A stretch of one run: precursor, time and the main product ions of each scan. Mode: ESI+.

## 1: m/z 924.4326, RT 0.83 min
(331.1271,1) (359.1235,1) (395.1056,2) (415.2009,2) (415.2259,2) (432.2169,1) (432.2339,1) (433.1544,2) (451.1658,26) (493.2092,100) (493.8866,2) (510.2369,60) (924.4406,14)

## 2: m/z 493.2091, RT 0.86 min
(59.0628,3) (135.0197,1) (147.0192,1) (165.0293,4) (175.0141,4) (231.0792,3) (275.0681,3) (313.1185,3) (321.0330,3) (331.1312,34) (339.0388,3) (369.1890,2) (377.0940,12) (387.1942,13) (395.1033,34) (433.1534,20) (437.1430,3) (449.7197,1) (451.1653,100) (493.2116,69)

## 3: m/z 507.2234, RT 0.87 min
(111.0921,2) (119.0870,2) (139.1217,2) (165.0363,3) (175.0129,9) (227.0448,2) (275.0737,4) (331.1265,18) (339.0427,2) (365.1503,2) (373.2232,2) (377.0902,12) (386.9834,2) (387.1914,2) (387.1997,4) (395.1040,20) (421.2155,3) (433.1561,16) (444.9198,6) (447.2150,6) (451.1633,100) (490.2104,3)

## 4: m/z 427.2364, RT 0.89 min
(59.0631,41) (119.0842,2) (133.0683,1) (133.0880,2) (213.9844,1) (245.0756,1) (262.9755,1) (262.9824,1) (284.1729,1) (291.0768,2) (320.9251,2) (323.0296,1) (341.0417,1) (344.9816,1) (344.9991,1) (410.3109,7) (427.2337,100)

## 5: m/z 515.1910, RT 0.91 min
(59.0634,4) (233.0441,1) (374.9321,1) (409.1738,23) (415.2152,1) (453.1569,3) (455.1617,1) (473.1464,39) (473.2129,1) (498.3818,2) (513.5522,1) (513.6609,1) (515.1912,100)

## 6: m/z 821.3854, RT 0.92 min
(407.1829,88) (437.1931,100) (453.1495,2) (453.1713,3) (479.2197,1) (479.2438,6) (821.3916,35)

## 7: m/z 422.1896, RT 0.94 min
(119.0297,1) (147.1168,1) (175.0157,12) (227.0475,2) (293.0344,18) (339.9792,1) (349.0974,100) (405.1594,80) (405.2000,3) (408.7527,1)

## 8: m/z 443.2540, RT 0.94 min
(59.0629,63) (59.0885,2) (119.0829,4) (147.1165,9) (254.9509,1) (256.9983,3) (260.9566,2) (278.9492,4) (281.2078,1) (296.9502,3) (322.9874,5) (338.9767,2) (338.9975,2) (357.0156,11) (383.1645,3) (443.2560,100)

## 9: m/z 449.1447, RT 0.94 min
(62.9864,1) (83.0480,2) (105.0723,2) (147.1176,9) (151.0186,1) (163.0175,1) (227.0471,5) (239.0415,2) (260.9926,12) (298.1505,1) (337.0248,30) (393.0895,83) (449.1483,100)

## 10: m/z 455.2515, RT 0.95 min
(59.0626,23) (59.0837,2) (119.0854,4) (119.0925,1) (320.2025,2) (438.2914,1) (438.3149,2) (455.2554,100)

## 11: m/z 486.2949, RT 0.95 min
(88.0757,3) (88.1137,55) (89.1152,1) (99.0588,2) (102.1287,9) (119.0912,8) (133.0656,1) (203.0860,3) (325.2309,1) (327.2784,3) (469.2264,10) (486.3003,100)

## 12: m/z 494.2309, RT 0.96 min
(59.0620,80) (88.1134,100) (393.0795,17) (395.0925,69) (452.1655,55) (452.2120,73) (476.0866,19)

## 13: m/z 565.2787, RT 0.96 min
(59.0620,8) (289.2220,7) (393.1089,1) (407.1863,3) (426.8729,1) (437.2107,2) (449.1589,2) (451.1719,2) (504.9455,1) (505.1548,12) (509.1869,1) (509.2165,10) (509.2411,4) (548.2390,5) (565.2783,100)

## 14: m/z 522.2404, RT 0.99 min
(88.1147,1) (105.0714,3) (119.0493,1) (260.9933,4) (265.1108,2) (337.0245,10) (385.1623,1) (393.0871,43) (449.1479,100) (466.1694,2) (505.2194,17) (522.2407,14)

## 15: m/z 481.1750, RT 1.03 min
(83.0529,1) (112.9994,1) (133.0621,1) (159.1117,1) (175.0171,2) (181.0220,1) (195.0462,11) (227.0511,3) (256.9569,1) (256.9717,2) (256.9915,2) (257.0533,3) (290.9239,2) (313.1191,2) (338.9618,3) (338.9807,3) (353.1762,1) (360.9568,9) (369.0408,5) (369.0586,3) (369.1747,2) (377.2163,3) (420.9675,15) (421.1465,10) (421.1870,2) (421.2214,11) (425.1103,33) (425.1435,2) (462.8779,1) (481.1786,100)

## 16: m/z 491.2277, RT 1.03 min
(59.0633,21) (59.0734,5) (344.9926,4) (379.1650,2) (402.8676,5) (431.2362,2) (456.2368,2) (491.2293,100)

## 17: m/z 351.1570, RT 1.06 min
(98.9755,5) (128.9581,11) (133.0277,8) (133.0612,11) (165.0679,9) (193.0633,84) (201.1238,3) (233.0580,18) (244.9336,15) (277.0883,100) (295.0946,4) (319.2234,49) (319.2418,13) (351.1576,4)

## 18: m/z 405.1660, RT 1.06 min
(119.0841,3) (133.0635,20) (134.0679,2) (144.0925,1) (157.1044,6) (159.1160,10) (169.0931,3) (187.1109,10) (233.1125,4) (238.9090,2) (293.0302,3) (337.1789,21) (388.1837,10) (405.1640,100)

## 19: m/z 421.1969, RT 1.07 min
(104.9931,1) (172.9580,1) (254.9798,1) (256.9642,6) (257.0001,7) (262.9819,4) (275.0114,6) (287.1421,5) (300.9677,4) (318.9934,1) (326.0357,2) (338.9668,12) (356.9801,1) (421.1968,100)

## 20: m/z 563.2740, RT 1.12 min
(59.0611,18) (113.0932,4) (133.0620,2) (354.9060,11) (355.2145,11) (374.9361,11) (396.8981,6) (405.1578,19) (421.2372,3) (433.1473,3) (442.9304,3) (500.9192,13) (503.1296,13) (503.2262,9) (563.2690,100)

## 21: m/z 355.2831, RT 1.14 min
(55.0591,3) (57.0717,12) (69.0686,6) (88.1156,12) (89.1176,4) (98.9838,9) (101.0997,3) (119.0832,5) (127.1076,8) (143.0053,10) (149.0244,23) (155.1442,4) (166.0729,6) (199.0719,44) (205.0788,5) (234.8987,2) (255.1383,7) (279.1558,32) (299.1550,10) (338.2704,6) (355.2825,100)

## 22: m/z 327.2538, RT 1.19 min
(57.0728,7) (69.0838,2) (98.9813,3) (109.0992,3) (119.0874,4) (127.1105,12) (133.0629,7) (152.0622,5) (153.0718,2) (159.1197,8) (162.9352,1) (168.0570,1) (215.0287,1) (224.9757,8) (233.0403,1) (264.8911,4) (309.1837,14) (327.2495,100)

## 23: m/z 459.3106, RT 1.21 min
(59.0625,28) (60.0655,10) (119.0868,15) (120.0896,5) (256.9668,12) (258.9718,16) (301.1531,65) (338.9760,62) (339.2256,9) (377.1951,5) (398.9789,20) (401.2580,15) (403.1828,5) (442.2249,26) (459.3097,100)

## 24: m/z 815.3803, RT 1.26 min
(199.0724,3) (200.0718,2) (299.1639,8) (300.1624,2) (397.9863,4) (399.2529,66) (400.2544,65) (400.2764,4) (401.2506,4) (419.1819,100) (419.2034,8) (420.2421,2) (501.2105,1) (815.3914,8)

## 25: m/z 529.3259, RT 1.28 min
(59.0634,13) (89.0614,1) (133.0791,1) (177.0285,2) (177.1154,3) (204.9396,1) (245.1158,1) (263.1281,1) (263.1466,2) (309.0980,1) (320.9081,1) (326.9663,1) (342.9725,1) (364.9948,1) (409.1447,4) (415.2145,1) (426.2002,2) (427.1637,1) (428.2598,1) (436.7731,2) (442.2336,2) (469.1665,36) (473.1471,3) (486.8578,1) (529.3240,100)

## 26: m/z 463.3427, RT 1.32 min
(73.0284,5) (80.0561,2) (89.0553,23) (133.0701,7) (133.0804,21) (134.0724,5) (149.0405,5) (150.0406,8) (175.0197,8) (177.1040,14) (199.1292,15) (214.9271,9) (222.9543,3) (249.1135,10) (251.1324,7) (252.1220,7) (265.1677,14) (268.2459,3) (297.1245,4) (298.9470,11) (342.0280,20) (362.2112,8) (362.2279,41) (370.7249,34) (380.9572,25) (386.3706,17) (391.1095,8) (403.2247,13) (430.0721,15) (430.1131,37) (463.3374,100)

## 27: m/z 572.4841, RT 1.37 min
(71.0883,2) (102.1283,4) (113.0920,2) (155.1410,5) (183.1762,2) (184.0744,4) (228.1987,1) (327.2580,3) (355.2833,28) (382.0890,1) (383.3154,100) (386.4380,1) (397.1935,2) (411.3486,33) (439.3730,2) (467.4204,2) (468.1637,1) (499.1443,6) (537.4030,1) (555.3239,3) (570.6758,2) (572.4874,67)

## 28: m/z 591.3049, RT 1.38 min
(57.0743,4) (59.0635,10) (89.0604,2) (133.0825,9) (147.0822,3) (176.0079,8) (176.0171,3) (177.1079,7) (248.2083,3) (291.2289,9) (292.2338,10) (304.0929,2) (336.2657,3) (337.0239,6) (368.0694,13) (380.9598,5) (393.0938,22) (416.2148,3) (424.9634,4) (447.2628,4) (448.2597,17) (449.1373,8) (449.1558,10) (449.1759,4) (477.2249,3) (509.1960,2) (509.2597,2) (527.3245,3) (528.9414,2) (573.2841,5) (574.2355,57) (574.2843,2) (574.3317,2) (574.4022,66) (589.4850,3) (591.3062,100)

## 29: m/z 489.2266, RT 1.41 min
(57.0687,6) (59.0622,32) (105.0697,10) (119.0845,10) (120.0920,7) (127.1057,2) (128.1197,5) (135.0778,5) (207.1185,2) (299.2160,5) (327.2543,48) (328.2578,46) (341.1346,12) (356.2805,6) (416.2048,9) (431.1624,4) (472.2630,7) (472.2810,6) (472.3351,5) (489.2291,100)

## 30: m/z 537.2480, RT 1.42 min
(59.0631,26) (243.0246,2) (281.0482,3) (372.9518,2) (419.0674,3) (477.2031,5) (479.1895,5) (502.3985,5) (537.2460,100)

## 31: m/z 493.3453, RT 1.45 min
(127.1146,1) (226.9736,1) (251.0481,1) (256.9604,2) (308.1112,3) (327.2494,9) (344.2538,3) (349.2293,2) (359.1795,4) (364.1799,8) (389.1649,8) (413.3298,5) (420.2451,7) (433.1889,3) (476.2977,15) (493.3517,100)

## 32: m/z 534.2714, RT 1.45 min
(88.0815,2) (88.1133,51) (91.0196,2) (223.0561,9) (256.9626,5) (271.2070,7) (279.1159,4) (280.0965,2) (361.1008,3) (377.0998,2) (397.0377,13) (414.9638,2) (417.1517,17) (430.1861,7) (471.2228,9) (473.1826,5) (490.0640,7) (493.0949,20) (493.1150,7) (517.1734,7) (517.2056,10) (517.2193,21) (517.2452,19) (534.2770,100)

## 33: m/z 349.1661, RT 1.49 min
(149.0303,3) (267.1639,45) (285.1760,36) (308.1927,10) (349.1674,100)

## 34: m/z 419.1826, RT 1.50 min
(89.0583,3) (149.0242,4) (157.0851,1) (256.9612,7) (274.9798,2) (318.1908,8) (356.9867,6) (384.3141,2) (419.1818,100)

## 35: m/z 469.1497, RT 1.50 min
(59.0589,2) (100.9880,1) (119.0850,5) (133.0629,1) (173.1289,1) (180.9737,3) (349.1667,19) (367.1773,7) (409.1783,4) (443.2182,1) (469.1490,100)

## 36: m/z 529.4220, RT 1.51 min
(59.0618,45) (83.0614,1) (306.0610,8) (384.1439,12) (409.1740,37) (425.1216,9) (425.1405,28) (427.1848,14) (443.2069,5) (447.1475,13) (469.1521,100) (469.1838,7) (469.2037,3) (469.2251,10) (487.1602,13) (529.4292,48)

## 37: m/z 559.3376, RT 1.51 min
(59.0639,29) (88.1099,3) (89.0570,7) (133.0824,2) (223.0462,6) (223.0599,1) (297.1200,8) (297.1358,7) (373.2297,4) (384.0388,8) (430.0851,22) (486.1266,2) (486.1499,15) (542.2042,100) (559.3361,71)

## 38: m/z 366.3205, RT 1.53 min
(71.0828,3) (85.1015,4) (88.1097,7) (89.0615,17) (98.9805,3) (107.0684,3) (133.0887,20) (151.0997,7) (155.1789,6) (177.1105,5) (195.1214,33) (195.1383,4) (220.9677,7) (279.0904,32) (349.2632,8) (349.2926,100)

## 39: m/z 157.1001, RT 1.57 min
(56.0559,2) (98.9743,4) (115.0557,29) (127.0652,3) (128.0638,2) (129.0651,5) (141.0690,100) (141.0902,3) (142.0766,91) (155.0873,3) (157.1007,89)

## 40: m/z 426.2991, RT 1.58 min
(59.0602,4) (88.1125,81) (133.0900,22) (426.3007,100)

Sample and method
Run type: pooled QC
Method: positive mode
Data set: Metabolomics Workbench ST000699 - GNPS - Human vitreous amino acid & lipid analysis
